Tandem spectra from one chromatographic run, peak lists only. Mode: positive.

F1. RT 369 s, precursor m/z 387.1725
very strong (above 50% of base peak): 369.163; 387.172
strong (15-50%): 190.954; 208.966
medium (4-15%): 136.921; 154.931; 190.097; 238.088; 300.900; 316.849; 333.140; 345.161; 351.160; 370.166; 370.254; 371.164; 376.024
weak (below 4%): 210.893

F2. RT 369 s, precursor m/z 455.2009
very strong (above 50% of base peak): 437.195
strong (15-50%): 123.116; 193.950; 207.050; 227.201; 240.119; 302.870; 318.690; 334.860; 352.860; 381.843; 407.872; 435.143; 438.195; 455.200
medium (4-15%): 218.102; 283.889; 408.815

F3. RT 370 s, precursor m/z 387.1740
very strong (above 50% of base peak): 369.161; 387.169
strong (15-50%): 190.953; 208.964; 370.172
medium (4-15%): 136.921; 154.932; 172.942; 232.051; 253.178; 265.168; 287.155; 350.878; 351.147; 358.890; 369.259; 385.019; 385.184

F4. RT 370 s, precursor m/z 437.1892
very strong (above 50% of base peak): 419.174; 437.190
strong (15-50%): 277.008; 365.146; 401.163; 420.178
medium (4-15%): 190.954; 223.971; 227.199; 249.127; 269.188; 318.215; 331.349; 340.871; 383.152; 421.173; 435.277
weak (below 4%): 362.228

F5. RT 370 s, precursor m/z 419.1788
very strong (above 50% of base peak): 419.180
strong (15-50%): 227.199; 383.155; 401.161
medium (4-15%): 125.091; 204.069; 208.096; 223.979; 228.212; 243.914; 258.991; 262.121; 269.114; 295.009; 330.865; 365.137; 372.168; 393.710

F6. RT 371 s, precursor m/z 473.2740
very strong (above 50% of base peak): 473.272
strong (15-50%): 227.201; 471.346
medium (4-15%): 83.086; 191.000; 228.202; 248.097; 277.092; 278.101; 308.924; 326.653; 370.680; 406.845; 470.267; 470.770; 471.267; 471.296; 471.386

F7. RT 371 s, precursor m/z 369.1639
very strong (above 50% of base peak): 369.161
medium (4-15%): 136.921; 154.929; 172.942; 190.954; 202.951; 208.964; 296.291; 351.154; 367.304
weak (below 4%): 193.944; 222.976; 247.066; 288.917; 308.168; 333.139; 346.001; 367.232

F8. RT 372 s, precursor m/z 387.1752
very strong (above 50% of base peak): 369.162; 387.172
strong (15-50%): 190.954; 333.138; 370.168
medium (4-15%): 123.122; 154.935; 172.943; 267.160; 290.204; 299.683; 303.183; 334.149; 336.878; 337.174; 351.161; 359.209; 385.191

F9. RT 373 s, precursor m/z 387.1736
very strong (above 50% of base peak): 369.159; 387.171
strong (15-50%): 154.933; 190.954; 351.158; 370.165
medium (4-15%): 152.080; 172.941; 227.200; 276.847; 299.892; 305.188; 314.839; 370.876; 371.164; 385.203; 385.231; 385.278

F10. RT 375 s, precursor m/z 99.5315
very strong (above 50% of base peak): 88.023
strong (15-50%): 79.017; 97.029
medium (4-15%): 90.019; 90.983; 92.021

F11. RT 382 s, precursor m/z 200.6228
very strong (above 50% of base peak): 167.024
strong (15-50%): 81.063; 95.095; 109.100; 111.117; 131.004; 132.006; 137.135; 144.062; 149.009; 151.159; 158.961; 176.061; 189.112; 193.194; 197.220; 198.100; 199.061

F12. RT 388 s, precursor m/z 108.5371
very strong (above 50% of base peak): 98.513
strong (15-50%): 88.024; 88.525

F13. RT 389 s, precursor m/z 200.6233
very strong (above 50% of base peak): 149.015; 167.025; 198.123
strong (15-50%): 95.084; 109.099; 113.135; 130.998; 170.967; 173.089; 182.933; 189.108

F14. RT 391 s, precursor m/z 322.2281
very strong (above 50% of base peak): 303.183; 322.226
strong (15-50%): 131.001; 211.207; 223.048; 285.170; 285.244
medium (4-15%): 149.013; 167.022; 217.126; 224.062; 226.129; 267.161; 286.253; 288.352; 299.132; 301.161; 304.190

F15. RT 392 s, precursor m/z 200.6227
very strong (above 50% of base peak): 149.010; 167.025; 189.115; 198.120
strong (15-50%): 93.067; 113.026; 118.997; 123.116; 131.002; 137.129; 182.982; 185.032; 197.118
medium (4-15%): 95.084; 106.065; 144.031; 174.981; 193.192

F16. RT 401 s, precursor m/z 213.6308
very strong (above 50% of base peak): 131.002; 167.023
strong (15-50%): 94.018; 121.101; 149.011; 149.132; 193.118; 202.120
medium (4-15%): 83.083; 93.070; 98.974; 100.991; 135.117; 169.158; 184.111; 185.039; 193.160; 211.126

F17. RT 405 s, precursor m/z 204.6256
very strong (above 50% of base peak): 149.013; 167.024; 193.117; 202.121
strong (15-50%): 131.003; 169.156
medium (4-15%): 94.016; 95.084; 109.100; 111.080; 121.102; 123.116; 135.116; 136.121; 141.134; 151.151; 159.088; 185.033

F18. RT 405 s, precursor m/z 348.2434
very strong (above 50% of base peak): 311.188; 348.243
strong (15-50%): 223.050; 293.178; 329.198
medium (4-15%): 112.032; 121.101; 131.007; 167.021; 219.208; 230.136; 237.220; 238.223; 294.182; 311.256; 312.194; 327.230; 330.203

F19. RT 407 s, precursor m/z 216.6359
very strong (above 50% of base peak): 109.100; 131.003; 149.012; 167.023
strong (15-50%): 95.083; 123.117; 134.981; 135.006; 138.038; 156.954; 163.144; 174.059; 175.148; 185.034; 186.108; 196.130; 197.108; 215.132

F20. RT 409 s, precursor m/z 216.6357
very strong (above 50% of base peak): 131.002; 149.011; 167.030
strong (15-50%): 107.084; 109.106; 133.101; 137.131; 167.124; 197.035; 197.114; 206.121
medium (4-15%): 105.070; 161.134; 163.201; 169.016; 175.147; 176.148; 215.123

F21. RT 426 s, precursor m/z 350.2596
very strong (above 50% of base peak): 331.215; 350.259
strong (15-50%): 223.051; 231.143; 295.193; 332.220
medium (4-15%): 95.086; 109.101; 112.027; 121.036; 123.116; 131.003; 167.018; 239.235; 313.203; 313.274; 314.206; 314.276

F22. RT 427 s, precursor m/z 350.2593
very strong (above 50% of base peak): 350.258
strong (15-50%): 112.026; 223.049; 231.142; 295.195; 296.195; 313.209; 313.271; 331.219
medium (4-15%): 121.032; 149.011; 239.245; 311.186; 315.203; 329.171; 329.195; 332.222; 340.224

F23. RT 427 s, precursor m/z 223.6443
very strong (above 50% of base peak): 149.011; 212.133
strong (15-50%): 130.989; 131.002; 167.025; 185.037; 193.945; 203.132; 203.188
medium (4-15%): 83.083; 99.115; 100.987; 112.991; 123.125; 125.134; 171.014; 221.233
weak (below 4%): 167.128

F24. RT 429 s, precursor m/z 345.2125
very strong (above 50% of base peak): 345.211
strong (15-50%): 233.068
medium (4-15%): 139.054; 139.107; 183.076; 187.023; 189.049; 196.086; 205.093; 218.098; 227.100; 231.061; 234.081; 251.081; 277.096; 279.111; 303.122; 323.207

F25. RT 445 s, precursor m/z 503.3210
very strong (above 50% of base peak): 503.321
strong (15-50%): 501.378
medium (4-15%): 89.048; 89.062; 133.086; 177.119; 205.118; 283.265; 284.261; 299.300; 309.276; 327.220; 372.280; 431.970; 471.324; 490.376; 500.357; 501.322

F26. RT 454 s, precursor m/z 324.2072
very strong (above 50% of base peak): 324.207
strong (15-50%): 205.089; 251.080; 277.095; 283.264
medium (4-15%): 152.058; 161.065; 189.044; 196.086; 207.052; 233.071; 284.230; 284.263; 321.116; 322.130
weak (below 4%): 95.081; 153.069; 174.071

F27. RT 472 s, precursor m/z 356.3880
very strong (above 50% of base peak): 356.390
medium (4-15%): 99.055; 193.168; 222.904; 295.097; 312.064; 320.859; 338.879; 339.877; 340.945; 354.317
weak (below 4%): 240.917; 265.256; 268.122; 290.101; 290.897

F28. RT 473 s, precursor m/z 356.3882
very strong (above 50% of base peak): 356.387
strong (15-50%): 338.866
medium (4-15%): 95.017; 301.192; 312.885
weak (below 4%): 195.029; 225.128; 249.251; 332.310; 337.132; 354.312; 354.349

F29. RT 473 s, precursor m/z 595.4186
very strong (above 50% of base peak): 595.414
medium (4-15%): 297.285; 298.282; 310.281; 311.296; 312.299; 537.335; 579.444
weak (below 4%): 225.152; 277.221; 283.175; 290.181; 333.182; 353.222; 409.874; 481.254; 542.931; 569.312

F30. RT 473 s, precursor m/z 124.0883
very strong (above 50% of base peak): 124.087
medium (4-15%): 107.059

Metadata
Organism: Homo sapiens
Acquired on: maXis
Study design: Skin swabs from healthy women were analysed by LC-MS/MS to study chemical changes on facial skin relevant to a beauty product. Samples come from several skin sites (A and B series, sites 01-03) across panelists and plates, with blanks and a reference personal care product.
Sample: clinical group: healthy; extract: ethanol-water 1:1; material: facial skin swab; method: C18 reverse phase, ESI positive, maXis
Study: Shiseido skin samples
Accession: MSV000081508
